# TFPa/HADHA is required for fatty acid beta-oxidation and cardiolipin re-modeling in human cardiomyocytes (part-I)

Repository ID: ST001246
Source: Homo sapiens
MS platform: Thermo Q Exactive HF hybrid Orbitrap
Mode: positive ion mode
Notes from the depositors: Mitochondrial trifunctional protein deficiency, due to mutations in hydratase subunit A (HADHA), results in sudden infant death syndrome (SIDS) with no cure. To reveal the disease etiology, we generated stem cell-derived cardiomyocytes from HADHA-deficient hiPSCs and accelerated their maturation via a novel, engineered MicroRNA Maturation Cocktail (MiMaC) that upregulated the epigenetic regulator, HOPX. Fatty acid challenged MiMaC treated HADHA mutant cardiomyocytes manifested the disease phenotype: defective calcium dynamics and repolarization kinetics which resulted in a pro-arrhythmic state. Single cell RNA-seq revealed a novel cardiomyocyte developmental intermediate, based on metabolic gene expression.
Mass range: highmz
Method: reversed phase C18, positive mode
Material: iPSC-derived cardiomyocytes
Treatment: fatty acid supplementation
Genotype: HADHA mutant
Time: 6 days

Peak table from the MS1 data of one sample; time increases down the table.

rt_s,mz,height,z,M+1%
355,1502.0873,6.9e5,1,112
356,1514.1503,1.5e7,1,95
356,1574.2087,3.9e6,1,92
356,1548.1358,1.7e6,1,96
356,1521.2296,1.4e6,1,88
356,1556.1361,9.8e5,1,92
356,1552.1039,5.3e5,1,106
357,1524.1973,7.9e6,1,97
357,1540.1661,7.6e6,1,97
357,1490.1519,4.9e6,1,91
357,1536.1300,1.6e6,1,96
357,1547.2445,7.2e5,1,70
358,1550.2107,1.4e7,1,99
358,1562.1434,1.5e6,1,89
358,1512.1281,1.1e6,1,100
358,1560.1918,8.5e5,-,-
358,1493.1675,7.5e5,1,39
358,1588.1551,6.1e5,1,85
358,1580.1471,5.9e5,-,-
358,1571.1307,4.8e5,-,-
359,1572.1940,1.3e6,-,-
359,1573.1739,1.0e6,-,-
360,1600.2856,1.4e6,1,56
360,1538.1472,1.5e6,1,84
360,1614.1805,5.6e5,-,-
360,1568.6794,5.3e5,1,83
360,1621.2615,4.4e5,1,97
361,1204.4028,1.6e6,2,142
361,1629.1685,6.1e5,1,89
361,1598.7089,2.0e6,1,62
361,1543.1858,2.0e6,1,46
361,1548.1916,6.0e5,1,87
362,1576.2266,9.1e7,1,98
362,1598.2060,9.3e6,1,97
362,1517.1689,4.4e6,1,51
362,1606.1762,1.6e6,1,101
362,1587.2174,1.4e6,2,97
362,1568.1939,1.2e6,1,100
362,1573.2725,9.1e5,1,109
362,1602.6980,5.9e5,1,121
362,1632.2136,5.8e5,1,93
362,1575.9819,5.6e5,1,113
362,1576.4714,5.2e5,2,121
362,1602.2390,1.4e7,1,107
362,1610.2411,1.3e6,1,102
362,1624.2228,9.4e5,1,113
363,1589.6890,5.9e5,1,74
363,1594.1838,5.5e5,-,-
363,1561.1910,3.1e6,-,-
365,1558.1790,1.7e7,1,97
365,1584.2020,6.1e6,1,99
365,1580.1556,3.8e6,1,100
365,1498.1212,1.2e6,1,81
365,1628.2611,7.6e5,1,106
365,1592.1813,6.9e5,-,-
365,1522.1161,5.8e5,1,78
365,1540.1322,2.0e7,1,95
365,1566.1462,4.7e6,1,93
365,1588.1326,1.5e6,1,107
365,1614.1550,6.4e5,1,95
366,1562.1099,4.6e6,1,101
366,1524.1358,1.4e6,1,82
366,1569.1808,8.9e5,1,46
366,1532.1642,4.5e5,-,-
366,1490.1165,2.6e6,1,88
366,1584.0941,7.0e5,1,93
367,1512.0981,1.3e6,1,88
368,1440.1012,7.0e5,1,94
368,1462.0826,5.7e5,1,77
370,1231.0556,7.7e5,1,88
371,1359.8493,2.4e7,1,78
371,1466.1162,1.1e6,1,86
371,1474.1212,7.9e5,1,93
371,1488.0983,5.6e5,1,78
371,1333.8333,8.3e6,1,75
371,1337.8669,7.5e6,1,76
371,1542.1887,9.9e5,1,99
371,1568.2004,7.0e5,-,-
371,1560.1912,6.8e5,1,95
371,1536.0901,5.1e5,1,119
371,1545.0987,4.8e5,1,72
371,1564.1594,4.5e5,1,80
371,1570.2097,4.5e5,1,51
372,1311.8513,2.7e6,1,73
372,1569.2036,6.4e5,-,-
373,1500.1366,1.8e7,1,96
373,1492.1322,1.5e7,1,93
373,1508.1411,5.7e6,1,92
373,1514.1124,3.7e6,1,95
373,1522.1173,3.0e6,1,96
373,1518.1441,2.4e6,1,89
373,1530.1276,9.2e5,1,98
374,1526.1511,3.7e6,1,92
374,1534.1675,1.8e6,1,98
374,1548.1334,8.8e5,1,99
374,1540.1276,8.6e5,1,86
374,1544.0877,5.7e5,-,-
379,1265.8489,8.4e5,1,76
379,1287.8307,7.9e5,1,74
382,1560.1745,6.6e5,1,94
383,1534.1588,1.5e6,1,98
383,1508.1435,1.1e6,1,98
383,1556.1389,7.8e5,1,100
383,1530.1230,5.7e5,1,95
391,1587.2180,6.6e5,1,107
392,1626.3614,1.7e7,1,106
392,1543.2512,5.6e6,1,101
392,1611.2766,3.4e6,1,101
392,1648.3432,3.4e6,1,121
392,1565.2338,2.6e6,1,108
392,1633.2571,1.7e6,1,102
392,1528.1678,1.3e6,1,100
392,1518.2396,1.2e6,-,-
392,1460.1420,1.0e6,1,92
392,1242.0041,8.8e5,2,167
392,1641.8071,6.6e5,1,50
392,1540.2217,6.2e5,-,-
392,1638.3536,5.1e5,1,45
392,1648.8496,5.0e5,-,-
392,1597.1988,5.0e5,1,61
392,1642.3083,4.8e5,-,-
392,1618.2850,4.7e5,-,-
392,1606.7897,4.7e5,2,169
392,1618.7893,4.5e5,1,57
394,1600.3471,1.0e7,1,107
394,1517.2358,1.3e6,-,-
394,1585.2631,1.1e6,1,107
394,1519.2465,7.4e5,1,47
394,1651.3536,7.2e5,-,-
394,1641.3021,6.5e5,-,-
394,1570.2754,6.3e5,1,47
394,1539.2186,5.7e5,-,-
394,1624.8487,4.6e5,2,188
394,1541.2292,4.3e5,1,59
394,1649.8523,4.3e5,1,25
394,1622.3307,2.4e6,1,112
394,1574.3340,1.8e6,1,104
394,1228.9972,7.7e5,2,154
394,1596.3065,7.2e5,1,79
394,1635.8425,6.0e5,2,107
394,1628.7949,5.3e5,1,53
407,1212.0381,1.1e6,1,85
407,1262.0525,6.4e5,1,88
409,1238.0477,6.1e5,1,89
410,1339.8853,1.0e6,1,80
411,1361.8667,3.0e6,1,78
411,1237.1022,1.0e6,1,82
411,1264.0615,7.2e5,1,90
411,1564.2071,9.2e5,1,97
411,1586.1892,6.2e5,-,-
411,1609.1737,5.3e5,1,49
412,1587.1923,6.4e5,-,-
412,1608.1702,4.6e5,-,-
425,1220.3494,8.9e5,1,118
425,1208.1761,2.0e6,1,86
449,1318.2372,2.4e6,1,90
450,1292.2221,1.3e6,1,89
451,1294.3681,7.9e5,1,128
477,1368.3889,5.2e5,1,129
499,1443.4085,5.1e5,1,116
528,1419.9321,7.0e5,1,88
528,1397.9497,9.4e5,1,83
528,1414.9771,8.6e5,1,90
529,1490.4119,4.6e5,2,268
529,1467.9255,2.2e6,1,101
530,1489.9100,1.4e6,1,91
530,1491.0045,1.2e6,1,95
530,1468.4284,5.5e5,1,51
530,1547.8677,4.3e5,1,109
530,1448.9563,9.4e5,-,-
532,1423.9646,1.0e7,1,92
532,1440.9913,9.8e6,1,87
532,1445.9455,6.9e6,1,90
532,1467.0065,6.7e7,1,89
532,1449.9807,6.3e7,1,89
532,1473.9666,1.9e7,1,36
532,1495.9485,2.1e6,1,49
532,1451.0778,6.8e5,-,-
532,1454.9956,6.3e5,-,-
532,1468.2210,5.1e5,-,-
532,1451.1909,5.1e5,-,-
532,1517.0210,4.3e5,1,85
533,1497.0436,5.2e5,1,35
534,1496.0397,1.0e6,-,-
535,1471.9598,4.5e7,1,92
535,1493.9389,4.2e6,-,-
535,1453.9923,2.6e6,-,-
535,1487.9317,1.1e6,1,82
535,1537.0828,9.4e5,1,92
535,1450.1415,8.3e5,-,-
535,1467.1025,7.6e5,-,-
535,1468.1728,7.4e5,-,-
535,1467.2173,6.2e5,-,-
535,1450.1886,5.6e5,-,-
536,1494.4429,1.4e6,2,282
536,1516.4273,7.5e5,2,216
537,1515.9254,1.7e6,1,97
537,1504.9324,6.1e5,2,172
538,1517.9321,8.4e5,-,-
538,1506.9445,4.8e5,2,118
538,1574.8873,4.2e5,1,81
538,1493.0222,5.3e6,-,-
538,1495.0271,2.3e6,-,-
539,1475.9943,5.1e6,1,92
539,1497.9757,4.2e6,1,89
539,1518.4424,5.3e5,2,128
541,1494.0235,4.6e6,-,-
541,1519.9569,1.4e6,1,91
541,1541.9419,7.5e5,1,106
547,1421.9463,4.5e5,1,88
548,1519.0361,5.4e5,1,75
548,1399.9646,5.4e5,1,85
548,1416.9910,5.1e5,1,87
550,1469.9395,1.1e6,1,105
550,1491.9267,8.4e5,1,86
552,1425.9796,5.0e6,1,87
552,1443.0071,4.9e6,1,88
552,1447.9615,3.9e6,1,85
552,1483.4521,4.4e5,1,57
552,1494.4426,4.2e5,-,-
553,1495.9546,3.7e6,-,-
553,1497.4634,7.9e5,2,267
553,1506.9473,7.0e5,2,147
554,1473.9756,2.7e7,1,92
554,1451.9963,4.0e7,1,90
554,1469.0224,4.0e7,1,91
554,1489.9431,6.2e5,1,80
555,1539.0972,4.5e5,-,-
556,1508.4546,6.6e5,-,-
556,1496.9590,3.8e6,-,-
556,1496.4599,1.2e6,-,-
556,1518.4418,7.5e5,2,235
556,1498.0507,5.7e5,-,-
556,1576.9027,4.6e5,1,103
556,1478.0076,3.6e6,-,-
556,1517.9404,1.7e6,1,106
556,1507.9520,8.9e5,-,-
557,1575.8995,4.8e5,-,-
558,1495.0379,3.7e6,1,80
558,1479.0135,3.1e6,1,48
558,1503.0121,4.7e5,-,-
558,1509.4664,4.5e5,1,48
560,1499.9911,2.5e6,1,91
560,1521.9716,1.2e6,1,82
560,1543.9577,6.6e5,1,92
566,1521.0527,4.3e5,1,81
573,1471.0384,1.4e7,1,86
573,1454.0120,1.4e7,1,88
573,1475.9919,1.1e7,1,88
573,1497.9711,4.0e6,1,106
573,1519.9563,2.5e6,1,98
573,1427.9957,1.9e6,1,85
573,1445.0229,1.9e6,1,87
573,1449.9783,1.7e6,1,86
573,1498.4759,1.1e6,1,66
573,1520.4582,9.2e5,2,274
573,1577.9148,8.6e5,1,103
576,1480.0248,1.5e6,1,74
576,1497.0542,1.3e6,1,79
576,1502.0078,9.4e5,1,82
579,1523.9876,4.3e5,1,83
593,1499.9892,5.0e5,1,86
593,1456.0287,9.0e5,1,86
593,1478.0097,8.5e5,1,86
594,1473.0556,8.7e5,1,80
614,1810.5118,6.4e5,1,130
614,1836.5272,5.5e5,1,137
614,1784.4964,4.2e5,1,124
617,1734.4794,5.8e5,1,117
618,1760.4940,4.7e5,1,121
618,1632.4324,6.6e5,1,115
619,1658.4479,1.1e6,1,122
620,1684.4631,2.2e6,1,117
621,1710.4784,2.7e6,1,118
622,1731.5392,4.7e5,-,-
623,1732.5425,5.4e5,-,-
623,1736.4940,2.9e6,1,126
624,1762.5092,2.7e6,1,121
624,1788.5242,1.3e6,1,118
635,1814.5427,9.2e5,1,132
635,1840.5582,7.5e5,1,127
635,1788.5269,7.4e5,1,129
640,1738.5054,5.7e5,1,123
641,1764.5211,1.1e6,1,125
641,1790.5372,1.1e6,1,129
641,1817.5577,6.8e5,-,-
642,1688.4927,5.9e6,1,122
642,1662.4765,2.0e6,1,121
642,1657.5216,8.8e5,1,118
644,1740.5236,1.4e7,1,120
644,1714.5083,1.1e7,1,120
644,1766.5389,8.8e6,1,122
644,1735.5693,7.4e6,1,122
644,1709.5540,6.6e6,1,119
644,1761.5843,4.6e6,1,121
644,1683.5382,3.1e6,1,113
644,1787.6000,1.3e6,-,-
644,1789.6065,1.0e6,-,-
645,1788.6028,1.7e6,-,-
645,1790.6146,4.3e5,-,-
646,1795.5650,1.3e6,1,33
647,1792.5547,3.8e6,1,124
648,1818.5723,9.7e5,1,125
652,1844.5889,1.0e6,1,131
653,1870.6041,9.0e5,1,133
653,1785.5894,4.4e5,1,117
665,1718.5396,2.0e6,-,-
665,1720.5465,1.5e6,1,41
666,1744.5554,5.1e6,1,123
666,1719.5432,2.4e6,-,-
666,1739.6011,2.4e6,1,127
666,1713.5849,1.0e6,1,118
667,1791.6311,2.0e6,1,129
668,1770.5706,6.5e6,1,124
668,1796.5856,4.9e6,1,124
668,1765.6165,3.0e6,1,122
668,1822.6008,1.8e6,1,125
668,1817.6464,7.3e5,1,127
669,1848.6170,4.9e5,1,121
673,1432.2847,1.4e6,1,108
673,1380.2538,5.0e5,1,104
673,1427.3302,6.8e5,1,109
688,1800.6210,7.7e5,1,128
688,1826.6365,6.6e5,1,130
688,1774.6057,5.0e5,1,125
690,1619.4721,4.8e5,1,61
695,1432.5245,1.8e6,-,-
695,1432.5734,1.4e6,1,53
696,1440.3243,1.9e6,-,-
697,1414.3341,8.8e6,1,114
697,1441.3248,4.4e5,-,-
697,1431.3618,1.6e8,1,108
697,1436.3112,3.2e7,1,111
697,1431.1494,8.8e5,1,111
698,1431.5735,5.9e5,-,-
723,1281.0559,1.3e6,1,94
723,1286.0087,4.7e5,1,97
729,1263.1902,4.9e6,1,101
733,1331.2520,1.9e7,1,106
733,1336.1986,1.1e6,1,114
733,1394.1639,5.4e5,1,102
736,1399.3153,1.3e7,1,109
736,1404.2600,8.4e5,1,119
739,1467.3776,2.2e6,1,116
